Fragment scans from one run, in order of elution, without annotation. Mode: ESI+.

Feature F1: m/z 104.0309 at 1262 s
Mz = [58.066,60.082,60.959,61.040,62.061,69.034,73.066,81.015,86.061,87.045,90.020]
ab = [999,95,121,47,76,76,49,81,291,647,56]

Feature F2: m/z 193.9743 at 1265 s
Mz = [58.066,59.050,60.053,101.060,108.962,130.017,135.044,141.971,142.978,148.028,152.947,153.033,170.958,170.973]
ab = [194,542,241,223,281,712,732,280,298,86,449,112,637,999]

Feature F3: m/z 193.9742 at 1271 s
Mz = [58.066,59.050,60.053,101.060,108.961,111.969,130.017,135.044,141.971,142.979,148.028,152.947,170.959,170.974]
ab = [174,551,108,284,340,94,512,500,251,192,99,399,513,999]

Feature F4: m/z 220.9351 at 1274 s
Mz = [59.050,87.045,90.977,101.061]
ab = [138,221,999,88]

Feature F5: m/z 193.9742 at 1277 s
Mz = [58.066,59.050,60.053,101.060,108.962,111.969,130.017,135.044,141.971,142.978,152.948,153.033,170.958,170.974]
ab = [307,547,251,263,414,215,681,792,291,296,467,121,611,999]

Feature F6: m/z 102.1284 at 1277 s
Mz = [56.966,58.066,61.040,70.013,74.097,79.019,88.024,102.128]
ab = [829,38,222,120,132,611,311,999]

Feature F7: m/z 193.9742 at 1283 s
Mz = [58.066,59.050,60.053,101.060,108.962,111.969,130.017,135.044,141.971,142.979,148.027,152.947,170.959,170.973]
ab = [217,469,203,249,349,91,631,610,366,215,81,420,401,999]

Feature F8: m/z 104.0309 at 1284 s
Mz = [58.066,60.082,60.959,62.061,69.034,73.066,81.015,86.061,87.045]
ab = [999,79,100,46,112,64,97,264,595]

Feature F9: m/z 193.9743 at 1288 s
Mz = [58.066,59.050,60.053,101.060,108.961,111.969,130.017,135.044,141.971,142.978,148.027,152.948,170.959,170.974]
ab = [280,514,224,223,338,200,783,688,304,237,99,486,580,999]

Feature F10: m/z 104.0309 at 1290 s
Mz = [58.066,60.082,60.959,62.061,69.034,73.066,81.015,86.061,87.045]
ab = [999,103,118,83,115,54,86,263,767]

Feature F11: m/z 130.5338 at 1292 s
Mz = [77.999,87.005,96.010,110.021,113.964]
ab = [155,999,74,46,300]

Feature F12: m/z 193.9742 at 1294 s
Mz = [58.066,59.050,60.053,101.060,107.960,108.962,130.017,135.044,141.971,142.979,148.027,152.947,170.959,170.973]
ab = [291,410,203,248,100,343,716,805,279,333,88,427,470,999]

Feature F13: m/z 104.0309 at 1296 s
Mz = [58.066,60.082,60.959,61.040,62.061,69.034,81.015,86.061,87.045,90.020]
ab = [999,137,142,66,100,122,115,257,712,32]

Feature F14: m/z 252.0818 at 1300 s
Mz = [151.076,157.065,175.076,193.086,235.097]
ab = [741,98,221,999,96]

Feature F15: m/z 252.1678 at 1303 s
Mz = [151.076,157.065,175.076,193.086,235.097]
ab = [714,101,230,999,111]

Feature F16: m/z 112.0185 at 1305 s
Mz = [88.005,89.003,98.008]
ab = [42,999,594]

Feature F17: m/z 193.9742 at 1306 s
Mz = [58.066,59.050,60.053,101.060,108.961,130.017,135.044,141.970,142.978,148.028,152.079,152.948,170.958,170.973]
ab = [238,508,220,206,327,797,796,213,220,189,214,585,607,999]

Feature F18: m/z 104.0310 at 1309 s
Mz = [58.066,60.082,60.959,61.041,62.061,69.034,81.015,86.061,87.045,90.020]
ab = [999,86,111,49,76,121,64,282,630,49]

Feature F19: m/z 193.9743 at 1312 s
Mz = [58.066,59.050,60.053,101.060,108.962,112.006,130.017,135.044,141.971,142.978,152.948,152.963,170.958,170.973]
ab = [192,428,108,246,512,51,553,700,303,254,389,61,573,999]

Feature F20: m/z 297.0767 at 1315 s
Mz = [72.045,84.960,100.076,186.923,204.934,214.918,232.928,250.939,255.945,256.093,297.077]
ab = [146,35,999,36,43,107,476,220,46,50,125]

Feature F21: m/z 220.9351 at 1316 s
Mz = [59.050,87.045,90.977,101.060]
ab = [132,210,999,95]

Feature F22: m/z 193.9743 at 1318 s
Mz = [58.066,59.050,60.053,101.060,108.962,111.969,129.979,130.017,135.044,141.971,142.978,152.948,170.958,170.973]
ab = [276,486,218,259,380,107,70,624,838,251,112,412,591,999]

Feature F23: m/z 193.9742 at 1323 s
Mz = [58.066,59.050,60.053,101.060,108.962,111.969,130.017,135.044,141.971,142.979,148.027,152.948,170.958,170.973]
ab = [238,514,211,230,514,122,778,756,314,336,81,482,664,999]

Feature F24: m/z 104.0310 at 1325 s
Mz = [58.066,60.082,60.959,62.061,69.034,81.015,86.061,87.045,90.020]
ab = [999,99,135,72,136,92,244,619,57]

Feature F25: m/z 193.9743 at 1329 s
Mz = [58.066,59.050,60.053,101.060,108.962,111.969,130.017,135.044,141.971,142.979,148.028,152.947,170.959,170.974]
ab = [105,530,224,208,418,84,548,760,119,293,230,457,496,999]

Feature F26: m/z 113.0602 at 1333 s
Mz = [55.019,69.045,70.066,85.077,90.002,113.060]
ab = [999,77,30,33,40,252]

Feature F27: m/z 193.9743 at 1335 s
Mz = [58.066,59.050,60.053,101.060,107.960,108.961,130.017,135.044,141.971,142.978,152.947,166.086,170.958,170.974]
ab = [226,394,218,300,81,384,725,818,290,257,492,95,623,999]

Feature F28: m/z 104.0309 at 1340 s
Mz = [58.066,60.082,60.958,62.061,69.034,81.015,86.061,87.045,90.020]
ab = [999,96,133,86,99,115,262,645,54]

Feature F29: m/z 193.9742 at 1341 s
Mz = [58.066,59.050,60.053,101.060,108.962,111.969,130.017,135.044,141.971,142.978,152.948,153.033,170.958,170.973]
ab = [144,468,176,188,283,78,450,627,212,179,375,72,536,999]

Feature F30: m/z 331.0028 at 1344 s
Mz = [98.985,174.992,176.989,252.997,254.995]
ab = [999,112,229,90,45]

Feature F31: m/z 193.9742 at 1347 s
Mz = [58.066,59.050,60.053,101.060,107.960,108.962,112.007,130.017,135.044,141.971,142.978,152.948,170.959,170.974]
ab = [274,613,123,278,76,336,78,741,851,304,213,479,545,999]

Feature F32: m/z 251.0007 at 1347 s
Mz = [57.034,59.050,98.985,117.091,174.993,234.121]
ab = [35,439,999,122,95,60]

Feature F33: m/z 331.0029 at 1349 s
Mz = [98.985,174.992,176.989,252.998,254.994]
ab = [999,120,225,93,44]

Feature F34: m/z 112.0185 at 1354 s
Mz = [70.074,89.003,98.008]
ab = [45,999,381]

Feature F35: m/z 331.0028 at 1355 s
Mz = [98.985,174.992,176.989,252.998,254.995]
ab = [999,115,229,101,46]

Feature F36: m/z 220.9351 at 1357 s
Mz = [59.050,87.045,90.977,101.060]
ab = [191,300,999,101]

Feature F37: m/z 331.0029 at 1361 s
Mz = [98.985,174.993,176.989,252.998,254.994]
ab = [999,115,231,89,44]

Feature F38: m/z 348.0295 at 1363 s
Mz = [98.985,174.992,176.989,252.997,254.995,331.003]
ab = [999,176,330,228,120,287]

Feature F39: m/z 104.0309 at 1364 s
Mz = [58.066,60.082,60.959,62.061,69.034,73.065,81.015,86.061,87.045,90.020]
ab = [999,104,143,67,139,56,113,298,815,49]

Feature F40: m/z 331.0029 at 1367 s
Mz = [98.985,174.993,176.989,252.998,254.995]
ab = [999,129,248,100,48]

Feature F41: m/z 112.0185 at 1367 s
Mz = [55.055,88.005,89.003,98.008,100.012]
ab = [35,38,999,558,45]

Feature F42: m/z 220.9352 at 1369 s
Mz = [59.050,87.045,90.977,101.060]
ab = [153,185,999,82]

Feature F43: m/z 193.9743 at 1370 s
Mz = [58.066,59.050,60.053,101.060,108.962,111.969,130.017,135.044,141.971,142.979,152.947,170.959,170.974,193.975]
ab = [250,551,331,206,378,113,714,763,248,303,406,595,999,100]

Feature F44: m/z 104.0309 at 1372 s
Mz = [58.066,60.082,60.958,62.061,69.034,73.066,81.015,86.061,87.045]
ab = [999,132,115,61,112,53,115,295,667]

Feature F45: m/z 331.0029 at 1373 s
Mz = [98.985,174.993,176.989,252.997,254.994]
ab = [999,118,240,98,50]

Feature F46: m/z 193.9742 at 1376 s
Mz = [58.066,59.050,60.053,101.060,108.962,111.969,130.017,135.045,141.971,142.978,148.027,152.947,170.958,170.974]
ab = [245,582,123,121,481,93,686,693,359,382,215,451,732,999]

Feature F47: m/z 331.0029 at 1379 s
Mz = [98.985,116.053,174.992,176.989,252.997,254.995]
ab = [999,46,125,248,100,57]

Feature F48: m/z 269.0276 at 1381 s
Mz = [72.081,80.948,88.022,116.053,148.025]
ab = [50,39,228,999,402]

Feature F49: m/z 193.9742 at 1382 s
Mz = [58.066,59.050,60.053,101.060,107.961,108.962,111.969,130.017,135.045,141.970,142.979,152.948,170.959,170.974]
ab = [232,651,191,328,72,288,207,686,647,110,353,514,477,999]

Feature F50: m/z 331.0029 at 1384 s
Mz = [98.985,116.053,174.992,176.989,252.998,254.995]
ab = [999,57,129,226,86,51]

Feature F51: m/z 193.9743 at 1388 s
Mz = [58.066,59.050,60.053,101.060,108.962,130.017,135.045,141.971,142.979,148.027,152.947,170.959,170.974,178.992]
ab = [260,747,339,385,396,999,775,352,324,103,543,603,948,65]

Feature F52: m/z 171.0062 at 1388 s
Mz = [72.045,72.082,83.086,88.953,89.072,106.964,120.024,124.974,129.979,130.008,147.990,148.018]
ab = [493,85,116,683,999,98,36,39,51,57,82,92]

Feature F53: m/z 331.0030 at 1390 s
Mz = [98.985,116.053,174.993,176.990,252.998,254.994]
ab = [999,36,114,253,117,44]

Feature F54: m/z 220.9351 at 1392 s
Mz = [59.050,87.045,90.977,101.060]
ab = [157,240,999,88]

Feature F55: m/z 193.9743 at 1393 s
Mz = [58.066,59.050,60.053,64.016,101.060,108.962,130.017,135.045,141.971,142.978,148.027,152.948,170.959,170.974]
ab = [324,588,247,97,245,476,750,999,206,317,195,539,498,895]

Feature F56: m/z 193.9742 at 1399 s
Mz = [58.066,59.050,60.053,101.060,108.962,130.017,135.044,141.971,142.979,148.028,152.948,170.958,170.974,193.974]
ab = [254,590,237,287,445,776,999,345,298,131,464,841,973,93]

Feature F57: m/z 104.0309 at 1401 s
Mz = [58.066,60.082,60.958,62.061,69.034,81.015,86.061,87.045,90.020]
ab = [999,118,144,96,125,114,287,653,48]

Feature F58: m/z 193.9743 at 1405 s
Mz = [58.066,59.050,60.053,64.017,101.060,108.961,130.017,135.044,141.971,142.979,148.028,152.947,170.958,170.973]
ab = [233,413,247,74,254,349,766,795,227,306,84,365,572,999]

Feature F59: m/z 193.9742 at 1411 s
Mz = [58.066,59.050,60.053,101.060,108.962,112.006,130.017,135.044,141.971,142.978,148.027,152.948,170.958,170.974]
ab = [339,684,280,230,377,77,728,836,288,244,112,432,618,999]

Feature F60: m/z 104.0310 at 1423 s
Mz = [58.066,60.082,60.959,62.061,69.034,81.015,86.061,87.045]
ab = [999,114,118,77,106,88,268,669]

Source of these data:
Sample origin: Piper betle
Mass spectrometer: Q Exactive
Run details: material: leaf
Project: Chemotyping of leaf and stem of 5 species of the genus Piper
